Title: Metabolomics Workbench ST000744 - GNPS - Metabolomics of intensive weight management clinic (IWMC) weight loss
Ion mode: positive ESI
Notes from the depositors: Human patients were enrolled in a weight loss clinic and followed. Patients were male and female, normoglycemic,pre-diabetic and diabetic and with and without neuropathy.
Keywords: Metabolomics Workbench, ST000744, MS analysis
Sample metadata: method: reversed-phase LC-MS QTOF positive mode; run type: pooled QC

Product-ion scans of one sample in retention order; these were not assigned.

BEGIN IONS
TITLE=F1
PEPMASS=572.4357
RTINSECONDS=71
59.0613 43
171.0994 43
184.0726 559
239.1684 100
295.2310 49
391.3523 33
415.2632 75
462.2034 44
519.4042 69
537.4142 129
554.3382 58
555.4149 291
555.4526 29
572.4420 999
END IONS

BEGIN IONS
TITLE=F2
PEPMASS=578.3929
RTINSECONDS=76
184.0725 139
502.3294 70
520.3396 999
578.3942 153
END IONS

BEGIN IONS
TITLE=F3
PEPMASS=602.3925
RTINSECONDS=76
184.0727 113
526.3312 56
544.3401 999
602.3910 153
END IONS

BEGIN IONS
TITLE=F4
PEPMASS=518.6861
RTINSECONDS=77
88.1136 288
104.1069 549
119.0843 257
146.9834 149
184.0722 999
313.2624 181
335.2540 150
335.2850 150
457.2192 328
459.2482 482
465.3463 221
500.3180 320
500.3679 274
501.2766 137
END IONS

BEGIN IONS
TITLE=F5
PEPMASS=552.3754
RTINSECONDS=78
184.0732 125
494.2403 40
494.3244 999
535.2608 61
552.3738 352
END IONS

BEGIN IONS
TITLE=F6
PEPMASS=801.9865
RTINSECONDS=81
483.2501 233
520.3429 63
542.3232 999
543.3232 70
558.3035 41
801.9838 523
END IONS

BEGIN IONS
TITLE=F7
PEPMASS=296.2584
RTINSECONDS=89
121.0284 40
149.0235 999
205.0860 195
279.1607 213
296.2623 43
END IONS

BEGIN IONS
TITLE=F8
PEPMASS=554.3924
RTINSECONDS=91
184.0732 175
478.3304 75
496.3400 999
554.3941 147
END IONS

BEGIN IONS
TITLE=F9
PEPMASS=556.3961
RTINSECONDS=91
89.0598 94
133.0857 221
177.1117 134
184.0739 63
221.1388 42
327.2029 46
371.2282 999
391.3550 60
497.3444 102
498.3462 682
503.4073 163
521.4208 669
526.3047 63
539.4211 426
END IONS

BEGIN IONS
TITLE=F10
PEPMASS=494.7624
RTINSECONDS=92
104.1086 65
133.0865 146
184.0743 999
229.0025 192
313.2816 84
434.3611 264
441.3769 67
476.3078 277
476.3654 69
476.3832 208
477.3579 139
477.3816 139
477.3939 381
478.3097 208
END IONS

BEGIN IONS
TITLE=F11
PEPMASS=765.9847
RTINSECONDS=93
459.2488 229
518.3221 999
519.3235 86
765.9853 270
END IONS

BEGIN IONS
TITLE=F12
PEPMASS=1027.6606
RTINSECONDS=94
496.3281 32
496.3518 24
518.3240 85
519.3126 28
534.3008 31
535.3025 15
546.3639 29
568.3468 18
991.6649 77
991.7141 24
992.6575 16
1013.6503 167
1014.6341 33
1027.6573 999
END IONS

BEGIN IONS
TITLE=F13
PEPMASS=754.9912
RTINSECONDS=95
104.1063 45
184.0717 56
459.2492 165
478.3304 60
496.3404 689
497.3454 43
518.3190 999
519.3234 44
754.9903 543
END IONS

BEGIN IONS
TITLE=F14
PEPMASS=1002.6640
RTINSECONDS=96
496.3386 69
518.3223 38
534.2968 18
991.6710 237
992.6771 42
1002.6578 999
END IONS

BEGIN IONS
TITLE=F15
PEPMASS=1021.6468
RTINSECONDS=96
459.2479 43
475.2200 49
496.3415 56
518.3207 190
519.3182 25
534.2945 529
1013.6512 291
1014.6602 59
1021.6555 999
END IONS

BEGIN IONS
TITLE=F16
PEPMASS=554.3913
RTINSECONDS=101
184.0733 119
478.3303 78
496.3415 999
554.3959 145
END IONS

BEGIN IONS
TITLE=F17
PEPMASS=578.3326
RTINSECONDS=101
104.1070 300
184.0744 79
459.2360 140
462.2751 96
475.2149 106
478.3351 66
518.3181 395
519.2636 112
520.3434 999
526.3043 176
542.4748 68
560.4594 69
560.4948 70
561.3278 62
END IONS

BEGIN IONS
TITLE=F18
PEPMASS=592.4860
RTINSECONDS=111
146.9839 76
277.2148 147
279.2367 552
327.2951 70
374.1686 50
461.3575 60
463.3732 112
473.2606 118
521.4225 119
532.3381 670
557.4566 999
560.4174 46
575.4635 328
592.4805 494
END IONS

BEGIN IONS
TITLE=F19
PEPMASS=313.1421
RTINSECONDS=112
59.0656 66
91.0538 725
149.0228 999
205.0867 391
220.1277 429
235.1447 399
239.0659 112
313.1461 531
END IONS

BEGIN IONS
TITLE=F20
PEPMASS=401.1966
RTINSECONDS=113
85.0269 9
281.1767 8
281.1873 12
319.1969 121
319.2289 8
341.1047 22
341.1844 141
343.2016 26
352.2933 13
360.2241 13
401.2002 999
END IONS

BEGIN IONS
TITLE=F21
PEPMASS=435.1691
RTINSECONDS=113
117.0086 41
147.0186 53
159.0160 35
165.0302 98
183.0411 208
215.0840 19
229.0042 427
334.1651 26
361.0943 19
379.1043 94
417.1734 33
417.3257 22
418.2195 17
435.1731 999
END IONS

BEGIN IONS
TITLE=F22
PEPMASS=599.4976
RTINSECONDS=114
59.0619 65
319.1940 999
526.2977 41
599.4920 798
END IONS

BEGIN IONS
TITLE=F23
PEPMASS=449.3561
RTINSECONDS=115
59.0621 41
263.2704 32
305.2524 43
385.3438 39
389.3405 77
389.3620 29
395.3482 39
403.3324 30
403.3571 209
413.3386 168
413.3690 30
414.3352 90
431.3521 355
449.3578 999
END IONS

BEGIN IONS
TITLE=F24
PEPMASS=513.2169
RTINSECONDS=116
184.0728 94
185.0764 71
186.0767 69
457.1513 999
478.3937 55
495.3562 123
496.4083 64
513.2139 447
END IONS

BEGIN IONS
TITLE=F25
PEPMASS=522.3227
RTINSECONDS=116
104.1073 214
124.9993 49
184.0726 999
339.2897 60
504.3452 536
520.6970 51
END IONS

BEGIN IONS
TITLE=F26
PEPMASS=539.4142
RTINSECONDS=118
261.1101 114
391.3588 94
435.1743 95
468.3863 128
479.1474 73
480.3539 79
481.3482 999
486.4022 125
486.4249 96
495.3421 72
503.4175 139
504.4140 734
521.4182 344
522.4234 723
END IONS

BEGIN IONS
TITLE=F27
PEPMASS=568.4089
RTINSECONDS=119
184.0725 116
492.3450 65
510.3556 999
568.4070 176
END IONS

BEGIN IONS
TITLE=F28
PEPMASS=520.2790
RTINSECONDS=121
184.0735 89
313.1214 167
447.1943 337
503.2555 999
END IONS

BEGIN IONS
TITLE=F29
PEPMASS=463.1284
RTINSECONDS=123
149.0433 47
190.9933 57
207.0294 355
223.0647 716
225.0470 78
265.0177 130
266.9986 159
281.0499 999
297.0848 531
355.0701 391
371.1006 231
445.1098 88
445.3537 44
463.1292 119
END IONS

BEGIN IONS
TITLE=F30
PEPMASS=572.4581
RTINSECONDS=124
133.0844 47
184.0776 30
372.2244 45
372.2385 55
373.2244 41
455.1364 22
456.1449 30
512.1996 34
512.2231 66
531.1694 501
555.3967 30
555.4293 64
555.4523 51
572.4633 999
END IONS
